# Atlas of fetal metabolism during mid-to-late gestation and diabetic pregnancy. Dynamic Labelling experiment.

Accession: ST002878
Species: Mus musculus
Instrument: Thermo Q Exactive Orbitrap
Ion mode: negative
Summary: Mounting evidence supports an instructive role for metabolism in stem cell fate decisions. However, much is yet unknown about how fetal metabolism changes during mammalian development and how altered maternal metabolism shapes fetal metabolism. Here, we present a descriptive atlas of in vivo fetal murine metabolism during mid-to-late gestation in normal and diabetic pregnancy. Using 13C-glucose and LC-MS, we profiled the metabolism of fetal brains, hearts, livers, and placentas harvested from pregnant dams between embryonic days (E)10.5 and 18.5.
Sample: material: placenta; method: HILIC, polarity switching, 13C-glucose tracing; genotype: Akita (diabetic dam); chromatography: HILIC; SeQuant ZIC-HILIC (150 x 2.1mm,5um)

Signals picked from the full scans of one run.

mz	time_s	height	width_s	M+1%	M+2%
304.0616	205	4.7e4	23	-	-
221.0107	205	4.3e4	34	-	-
392.8529	205	3.0e4	33	-	-
356.1193	205	2.7e4	20	-	-
148.0497	205	2.5e4	79	-	-
288.9845	205	2.4e4	27	-	-
133.0295	205	2.0e4	23	-	-
89.0312	208	1.9e5	30	-	-
89.0178	208	1.5e5	23	-	-
115.0189	208	1.3e5	23	-	-
90.0171	208	7.1e4	27	-	-
288.0700	208	7.0e4	23	-	-
92.0369	208	5.7e4	23	-	-
286.8889	208	4.7e4	40	-	-
266.0881	208	4.3e4	27	-	-
222.0287	208	4.3e4	40	-	-
364.1052	208	3.5e4	16	-	-
248.8938	208	3.5e4	27	-	-
224.0216	208	3.1e4	33	-	-
213.0629	208	2.5e4	34	-	-
248.0785	208	2.1e4	37	-	-
328.0622	208	2.0e4	20	-	-
71.0123	211	1.3e5	27	-	-
359.1230	211	3.3e4	30	-	-
321.0098	211	3.0e4	101	-	-
456.8322	211	2.5e4	68	-	-
230.1130	211	2.5e4	30	-	-
224.0112	211	2.2e4	37	-	-
197.9564	211	1.7e4	50	-	-
74.9604	211	1.5e4	27	-	-
89.0279	215	1.2e5	27	-	-
89.0302	215	1.2e5	27	-	-
310.8761	215	9.1e4	111	-	-
89.0338	215	5.7e4	23	-	-
292.1387	215	5.0e4	61	-	-
114.0226	215	4.1e4	23	-	-
339.1981	215	3.8e4	175	-	-
146.9813	215	3.2e4	20	-	-
78.9653	215	2.5e4	67	-	-
293.8974	215	2.3e4	77	-	-
72.9916	215	2.1e4	40	-	-
302.8628	215	1.9e4	34	-	-
182.9216	215	1.6e4	43	-	-
73.0279	218	9.9e4	30	-	-
89.0290	218	8.7e4	27	-	-
350.1074	218	5.3e4	50	-	-
328.0436	218	5.0e4	40	-	-
198.9527	218	4.8e4	130	-	-
137.0340	218	4.0e4	151	-	-
180.9245	218	3.6e4	50	-	-
246.0557	218	3.6e4	34	-	-
237.0864	218	2.6e4	33	-	-
248.0526	218	2.3e4	43	-	-
192.0644	218	2.1e4	34	-	-
250.1435	218	2.1e4	149	-	-
359.8685	218	1.8e4	43	-	-
280.9016	218	1.7e4	91	-	-
291.1985	218	1.7e4	97	-	-
317.1237	222	7.6e4	27	-	-
350.8682	222	6.5e4	117	-	-
217.0511	222	4.2e4	10	-	-
223.0379	222	3.5e4	17	-	-
360.0696	222	3.1e4	23	-	-
312.1706	222	2.7e4	223	-	-
202.0275	222	2.6e4	20	-	-
258.9198	222	2.2e4	121	-	-
125.0955	222	2.0e4	117	-	-
262.8706	222	1.9e4	43	-	-
499.9188	222	1.5e4	24	-	-
308.1237	225	3.8e4	27	-	-
220.9347	225	3.2e4	121	-	-
251.0771	225	3.0e4	50	-	-
219.0759	225	2.5e4	34	-	-
282.9093	225	1.7e4	20	-	-
174.0755	225	1.4e4	13	-	-
204.0625	229	5.6e4	13	-	-
155.1061	229	1.9e4	146	-	-
106.9792	229	1.7e4	13	-	-
159.0758	232	8.5e4	13	-	-
173.9825	232	5.9e4	20	-	-
164.0563	232	4.3e4	23	-	-
185.0916	232	2.0e4	40	-	-
213.9752	232	1.5e4	13	-	-
415.1815	232	1.5e4	17	-	-
97.0279	232	7.5e3	17	-	-
241.1431	232	7.1e3	13	-	-
306.0564	235	4.7e4	13	-	-
110.0344	235	2.4e4	56	-	-
149.0438	235	2.3e4	17	-	-
220.0915	235	1.9e4	30	-	-
190.0081	235	1.8e4	23	-	-
371.0064	235	1.5e4	13	-	-
153.0002	235	1.1e4	17	-	-
156.1013	238	1.1e5	30	9	-
265.0429	238	9.7e4	23	-	-
155.0082	238	8.8e4	17	20	-
322.1127	238	5.6e4	37	-	-
218.1019	238	3.6e4	33	-	-
173.0075	238	3.2e4	13	-	-
305.0353	238	3.1e4	23	-	-
